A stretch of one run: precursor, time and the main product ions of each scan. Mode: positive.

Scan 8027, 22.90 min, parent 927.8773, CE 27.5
x = 927.876, h = 100
x = 743.321, h = 10
x = 559.470, h = 24
x = 241.011, h = 10
x = 194.165, h = 9
x = 103.097, h = 10
x = 91.953, h = 43
x = 91.947, h = 18
x = 85.102, h = 10

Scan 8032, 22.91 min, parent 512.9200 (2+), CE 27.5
x = 906.920, h = 45
x = 497.418, h = 40
x = 343.992, h = 42
x = 161.999, h = 39
x = 159.630, h = 47
x = 146.011, h = 37
x = 130.132, h = 40
x = 91.950, h = 100
x = 83.328, h = 36
x = 75.885, h = 33

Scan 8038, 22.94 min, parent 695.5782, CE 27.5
x = 695.575, h = 60
x = 372.093, h = 18
x = 327.231, h = 100
x = 282.847, h = 18
x = 267.788, h = 18
x = 154.950, h = 19
x = 91.954, h = 41
x = 91.948, h = 23

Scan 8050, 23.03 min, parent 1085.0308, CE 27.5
x = 1028.110, h = 48
x = 923.791, h = 35
x = 787.751, h = 50
x = 590.729, h = 34
x = 258.086, h = 34
x = 226.950, h = 37
x = 180.808, h = 30
x = 176.993, h = 36
x = 95.086, h = 69
x = 91.953, h = 100

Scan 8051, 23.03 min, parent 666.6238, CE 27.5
x = 602.547, h = 58
x = 558.538, h = 61
x = 503.350, h = 68
x = 192.996, h = 60
x = 140.988, h = 49
x = 91.950, h = 100
x = 72.079, h = 51

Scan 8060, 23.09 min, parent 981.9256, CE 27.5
x = 981.922, h = 100
x = 543.457, h = 9
x = 298.213, h = 9
x = 277.345, h = 10
x = 104.090, h = 8
x = 91.950, h = 42

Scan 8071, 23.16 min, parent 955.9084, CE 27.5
x = 955.910, h = 100
x = 949.083, h = 11
x = 512.385, h = 9
x = 499.973, h = 9
x = 447.189, h = 9
x = 338.380, h = 9
x = 166.130, h = 8
x = 100.964, h = 8
x = 91.955, h = 21
x = 91.949, h = 21

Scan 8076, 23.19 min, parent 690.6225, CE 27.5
x = 270.352, h = 49
x = 129.818, h = 49
x = 114.031, h = 42
x = 113.107, h = 44
x = 91.952, h = 100
x = 82.653, h = 52
x = 72.477, h = 41
x = 68.224, h = 44
x = 66.191, h = 38
x = 57.658, h = 46
x = 54.717, h = 45

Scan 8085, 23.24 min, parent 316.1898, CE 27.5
x = 316.189, h = 100
x = 260.126, h = 4
x = 244.147, h = 3
x = 183.205, h = 3
x = 160.177, h = 3
x = 91.951, h = 4

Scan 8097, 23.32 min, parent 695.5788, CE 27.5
x = 695.577, h = 41
x = 649.330, h = 31
x = 545.437, h = 36
x = 337.184, h = 33
x = 327.232, h = 50
x = 319.363, h = 28
x = 266.721, h = 35
x = 190.230, h = 27
x = 177.855, h = 30
x = 124.923, h = 32
x = 91.952, h = 100
x = 83.935, h = 27
x = 63.982, h = 23

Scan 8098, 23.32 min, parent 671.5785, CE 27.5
x = 453.335, h = 52
x = 378.440, h = 50
x = 338.710, h = 42
x = 198.076, h = 49
x = 120.971, h = 42
x = 91.950, h = 100

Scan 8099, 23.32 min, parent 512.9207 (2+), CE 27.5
x = 622.675, h = 36
x = 348.688, h = 30
x = 136.131, h = 28
x = 127.365, h = 32
x = 121.958, h = 31
x = 91.952, h = 100
x = 71.166, h = 30

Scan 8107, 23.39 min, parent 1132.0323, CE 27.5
x = 1132.032, h = 94
x = 907.300, h = 25
x = 827.792, h = 20
x = 442.818, h = 16
x = 91.951, h = 100

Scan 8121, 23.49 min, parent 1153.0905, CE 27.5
x = 717.633, h = 20
x = 529.805, h = 16
x = 515.535, h = 17
x = 378.215, h = 16
x = 214.948, h = 15
x = 167.869, h = 17
x = 91.951, h = 100

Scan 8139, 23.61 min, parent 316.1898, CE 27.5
x = 316.189, h = 100
x = 260.126, h = 5
x = 259.120, h = 3
x = 256.263, h = 3
x = 236.911, h = 2
x = 91.953, h = 2

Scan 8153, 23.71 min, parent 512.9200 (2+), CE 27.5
x = 599.452, h = 54
x = 550.912, h = 53
x = 389.084, h = 46
x = 311.443, h = 56
x = 278.630, h = 50
x = 242.819, h = 46
x = 174.058, h = 44
x = 150.285, h = 47
x = 112.938, h = 45
x = 103.185, h = 44
x = 91.955, h = 68
x = 91.950, h = 100

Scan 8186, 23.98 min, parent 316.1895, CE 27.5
x = 316.189, h = 100
x = 279.084, h = 3
x = 260.127, h = 4
x = 256.264, h = 6
x = 129.087, h = 2

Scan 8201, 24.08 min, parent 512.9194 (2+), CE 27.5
x = 814.065, h = 58
x = 792.173, h = 67
x = 547.032, h = 53
x = 471.585, h = 52
x = 336.134, h = 56
x = 213.893, h = 52
x = 153.330, h = 58
x = 119.674, h = 47
x = 91.954, h = 100
x = 91.949, h = 64
x = 71.429, h = 51

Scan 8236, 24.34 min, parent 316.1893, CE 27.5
x = 316.189, h = 100
x = 260.128, h = 4
x = 256.265, h = 5
x = 240.808, h = 3
x = 151.136, h = 3
x = 125.912, h = 3
x = 91.954, h = 4
x = 91.948, h = 3

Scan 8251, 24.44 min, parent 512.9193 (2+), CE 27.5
x = 888.051, h = 49
x = 650.621, h = 47
x = 627.472, h = 55
x = 226.953, h = 46
x = 188.334, h = 44
x = 186.943, h = 43
x = 154.360, h = 42
x = 115.168, h = 40
x = 114.132, h = 46
x = 98.773, h = 38
x = 91.953, h = 100

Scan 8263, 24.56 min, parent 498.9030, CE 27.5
x = 235.437, h = 61
x = 133.884, h = 57
x = 91.954, h = 81
x = 91.949, h = 100
x = 61.792, h = 51

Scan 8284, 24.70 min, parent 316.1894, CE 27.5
x = 316.189, h = 100
x = 256.265, h = 4
x = 202.029, h = 3
x = 91.952, h = 4
x = 75.064, h = 3

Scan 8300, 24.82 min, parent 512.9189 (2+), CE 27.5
x = 718.540, h = 42
x = 708.423, h = 41
x = 576.760, h = 37
x = 392.964, h = 36
x = 369.559, h = 37
x = 348.880, h = 38
x = 307.791, h = 38
x = 251.428, h = 41
x = 249.373, h = 38
x = 240.967, h = 37
x = 102.943, h = 35
x = 91.952, h = 100
x = 73.382, h = 28

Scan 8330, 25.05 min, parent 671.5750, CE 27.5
x = 464.118, h = 48
x = 291.274, h = 44
x = 113.988, h = 47
x = 91.950, h = 100

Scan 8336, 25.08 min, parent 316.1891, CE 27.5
x = 316.189, h = 100
x = 260.128, h = 4
x = 256.264, h = 5
x = 91.954, h = 3
x = 91.948, h = 3
x = 64.028, h = 2
x = 54.902, h = 2

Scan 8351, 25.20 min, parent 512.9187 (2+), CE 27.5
x = 666.537, h = 44
x = 458.982, h = 44
x = 439.671, h = 42
x = 240.967, h = 65
x = 226.951, h = 54
x = 156.166, h = 40
x = 155.337, h = 44
x = 91.950, h = 100
x = 84.176, h = 47
x = 79.961, h = 37

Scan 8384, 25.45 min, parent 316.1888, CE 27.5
x = 316.189, h = 100
x = 268.700, h = 3
x = 256.265, h = 5
x = 235.848, h = 2
x = 119.925, h = 3
x = 91.949, h = 5

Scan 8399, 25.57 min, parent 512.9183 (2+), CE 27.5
x = 679.957, h = 58
x = 92.278, h = 46
x = 91.952, h = 100
x = 82.038, h = 47
x = 72.980, h = 42

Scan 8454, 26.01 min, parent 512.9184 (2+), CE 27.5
x = 250.690, h = 34
x = 198.306, h = 32
x = 152.381, h = 33
x = 130.230, h = 34
x = 130.027, h = 35
x = 107.257, h = 33
x = 91.951, h = 100

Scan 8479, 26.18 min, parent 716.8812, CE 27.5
x = 708.812, h = 48
x = 349.662, h = 45
x = 240.967, h = 100
x = 226.953, h = 78
x = 195.967, h = 41
x = 91.954, h = 72
x = 91.949, h = 77
x = 87.077, h = 38
x = 59.020, h = 34

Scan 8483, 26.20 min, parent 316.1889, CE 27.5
x = 316.189, h = 100
x = 312.962, h = 3
x = 305.878, h = 3
x = 260.127, h = 5
x = 256.265, h = 7
x = 122.128, h = 3
x = 105.995, h = 3
x = 62.890, h = 2
x = 57.030, h = 2

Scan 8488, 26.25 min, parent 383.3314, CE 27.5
x = 383.332, h = 100
x = 305.737, h = 3
x = 301.353, h = 2
x = 272.896, h = 2
x = 130.909, h = 2
x = 91.952, h = 4
x = 81.070, h = 7

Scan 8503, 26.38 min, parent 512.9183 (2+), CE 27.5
x = 911.400, h = 56
x = 712.307, h = 58
x = 613.223, h = 55
x = 531.498, h = 49
x = 264.648, h = 46
x = 255.118, h = 54
x = 132.746, h = 50
x = 130.450, h = 53
x = 105.083, h = 47
x = 97.366, h = 46
x = 91.951, h = 100

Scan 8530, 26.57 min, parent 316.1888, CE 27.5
x = 316.189, h = 100
x = 274.180, h = 3
x = 260.127, h = 3
x = 256.264, h = 5
x = 91.952, h = 6
x = 80.908, h = 2

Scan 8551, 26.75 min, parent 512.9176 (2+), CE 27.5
x = 601.256, h = 67
x = 220.997, h = 64
x = 173.202, h = 65
x = 154.083, h = 59
x = 106.607, h = 56
x = 103.293, h = 58
x = 91.954, h = 100

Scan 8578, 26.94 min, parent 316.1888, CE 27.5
x = 316.189, h = 100
x = 294.147, h = 3
x = 260.126, h = 5
x = 256.266, h = 5
x = 91.954, h = 3

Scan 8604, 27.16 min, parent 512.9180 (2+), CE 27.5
x = 705.206, h = 49
x = 638.942, h = 39
x = 257.945, h = 36
x = 240.968, h = 49
x = 163.450, h = 40
x = 107.328, h = 33
x = 94.286, h = 38
x = 93.374, h = 35
x = 91.952, h = 100
x = 91.946, h = 35
x = 81.846, h = 37
x = 75.589, h = 34

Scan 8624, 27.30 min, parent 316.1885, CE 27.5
x = 316.189, h = 100
x = 260.126, h = 3
x = 256.265, h = 4
x = 222.756, h = 2
x = 193.030, h = 3
x = 147.005, h = 2
x = 120.062, h = 2

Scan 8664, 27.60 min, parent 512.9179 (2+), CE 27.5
x = 844.554, h = 53
x = 775.246, h = 52
x = 767.109, h = 54
x = 676.708, h = 53
x = 299.763, h = 50
x = 238.241, h = 45
x = 184.146, h = 49
x = 125.105, h = 41
x = 115.722, h = 52
x = 91.952, h = 100

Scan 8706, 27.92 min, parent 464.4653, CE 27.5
x = 464.467, h = 100
x = 448.667, h = 8
x = 423.220, h = 10
x = 161.117, h = 8
x = 95.854, h = 7
x = 91.951, h = 17
x = 74.086, h = 7
x = 56.031, h = 7

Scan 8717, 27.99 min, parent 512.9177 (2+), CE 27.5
x = 553.779, h = 66
x = 267.866, h = 44
x = 229.378, h = 48
x = 169.191, h = 50
x = 113.090, h = 39
x = 101.983, h = 39
x = 91.954, h = 71
x = 91.949, h = 100
x = 85.834, h = 48
x = 76.652, h = 42

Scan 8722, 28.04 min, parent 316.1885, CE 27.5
x = 316.189, h = 100
x = 260.128, h = 3
x = 256.264, h = 8
x = 181.799, h = 4
x = 93.030, h = 4
x = 71.077, h = 3

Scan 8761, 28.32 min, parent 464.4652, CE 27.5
x = 464.467, h = 100
x = 281.862, h = 7
x = 256.136, h = 6
x = 101.987, h = 6
x = 101.096, h = 7
x = 91.951, h = 15
x = 56.000, h = 5

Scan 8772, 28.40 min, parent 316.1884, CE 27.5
x = 316.189, h = 100
x = 256.264, h = 5
x = 151.998, h = 3
x = 91.955, h = 7
x = 91.949, h = 7

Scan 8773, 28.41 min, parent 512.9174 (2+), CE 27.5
x = 944.142, h = 54
x = 490.587, h = 50
x = 323.968, h = 57
x = 246.083, h = 47
x = 240.966, h = 55
x = 138.521, h = 51
x = 121.065, h = 53
x = 108.039, h = 41
x = 100.808, h = 45
x = 98.714, h = 43
x = 91.953, h = 100
x = 91.948, h = 59

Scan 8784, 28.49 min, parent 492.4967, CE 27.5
x = 492.498, h = 100
x = 346.825, h = 12
x = 210.074, h = 11
x = 136.023, h = 9
x = 91.949, h = 18
x = 71.996, h = 8
x = 56.975, h = 7
x = 51.950, h = 8

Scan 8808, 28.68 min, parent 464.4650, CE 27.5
x = 464.467, h = 100
x = 331.143, h = 8
x = 271.072, h = 7
x = 225.054, h = 6
x = 117.145, h = 6
x = 91.951, h = 13
x = 81.889, h = 5

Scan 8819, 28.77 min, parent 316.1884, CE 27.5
x = 316.189, h = 100
x = 260.127, h = 5
x = 256.264, h = 5
x = 131.160, h = 3
x = 94.855, h = 3
x = 93.971, h = 3
x = 91.953, h = 3
x = 91.949, h = 3
x = 72.910, h = 3

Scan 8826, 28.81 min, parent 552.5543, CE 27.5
x = 492.497, h = 100
x = 195.041, h = 3
x = 91.952, h = 8

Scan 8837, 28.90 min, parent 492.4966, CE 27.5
x = 492.498, h = 100
x = 445.798, h = 11
x = 351.861, h = 10
x = 236.269, h = 11
x = 198.052, h = 13
x = 163.151, h = 10
x = 142.034, h = 10
x = 91.954, h = 21
x = 91.949, h = 18

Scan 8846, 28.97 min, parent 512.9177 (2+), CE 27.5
x = 835.370, h = 63
x = 476.226, h = 64
x = 224.898, h = 66
x = 112.697, h = 62
x = 91.954, h = 100
x = 91.949, h = 64
x = 86.241, h = 50

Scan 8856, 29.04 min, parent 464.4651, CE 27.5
x = 464.466, h = 100
x = 408.359, h = 8
x = 308.753, h = 6
x = 130.161, h = 6
x = 91.952, h = 15
x = 78.903, h = 7

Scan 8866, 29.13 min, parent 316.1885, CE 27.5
x = 316.189, h = 100
x = 260.126, h = 5
x = 256.262, h = 6
x = 244.144, h = 3
x = 197.925, h = 4
x = 103.901, h = 3
x = 95.985, h = 3

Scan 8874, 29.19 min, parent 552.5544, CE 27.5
x = 529.377, h = 3
x = 492.498, h = 100
x = 477.298, h = 3
x = 412.498, h = 3
x = 287.002, h = 3
x = 286.703, h = 3
x = 91.950, h = 9

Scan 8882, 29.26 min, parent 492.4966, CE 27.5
x = 492.499, h = 100
x = 305.325, h = 8
x = 105.093, h = 7
x = 96.964, h = 7
x = 91.950, h = 18

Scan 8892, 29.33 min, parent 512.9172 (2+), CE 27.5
x = 596.265, h = 56
x = 590.455, h = 44
x = 500.720, h = 46
x = 479.981, h = 42
x = 453.460, h = 65
x = 192.278, h = 42
x = 150.350, h = 46
x = 143.004, h = 42
x = 105.366, h = 43
x = 104.952, h = 47
x = 91.953, h = 100
x = 91.948, h = 46

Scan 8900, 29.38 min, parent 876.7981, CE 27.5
x = 643.417, h = 29
x = 525.650, h = 29
x = 452.180, h = 28
x = 349.818, h = 30
x = 336.012, h = 27
x = 332.407, h = 25
x = 295.778, h = 25
x = 252.158, h = 25
x = 119.910, h = 25
x = 91.952, h = 100
x = 60.949, h = 23

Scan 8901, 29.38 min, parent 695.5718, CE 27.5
x = 382.116, h = 39
x = 370.857, h = 38
x = 293.109, h = 39
x = 287.839, h = 41
x = 235.057, h = 37
x = 160.151, h = 40
x = 91.949, h = 100

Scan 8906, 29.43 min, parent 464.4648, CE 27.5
x = 464.466, h = 100
x = 204.082, h = 7
x = 171.970, h = 5
x = 91.953, h = 8
x = 70.971, h = 5

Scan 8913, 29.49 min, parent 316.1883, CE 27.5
x = 316.189, h = 100
x = 281.158, h = 3
x = 256.264, h = 6
x = 222.262, h = 3
x = 51.005, h = 3

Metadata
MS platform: Thermo Q Exactive Orbitrap
Study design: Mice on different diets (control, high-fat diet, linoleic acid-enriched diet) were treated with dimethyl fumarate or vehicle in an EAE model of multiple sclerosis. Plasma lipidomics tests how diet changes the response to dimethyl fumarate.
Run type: pooled QC
This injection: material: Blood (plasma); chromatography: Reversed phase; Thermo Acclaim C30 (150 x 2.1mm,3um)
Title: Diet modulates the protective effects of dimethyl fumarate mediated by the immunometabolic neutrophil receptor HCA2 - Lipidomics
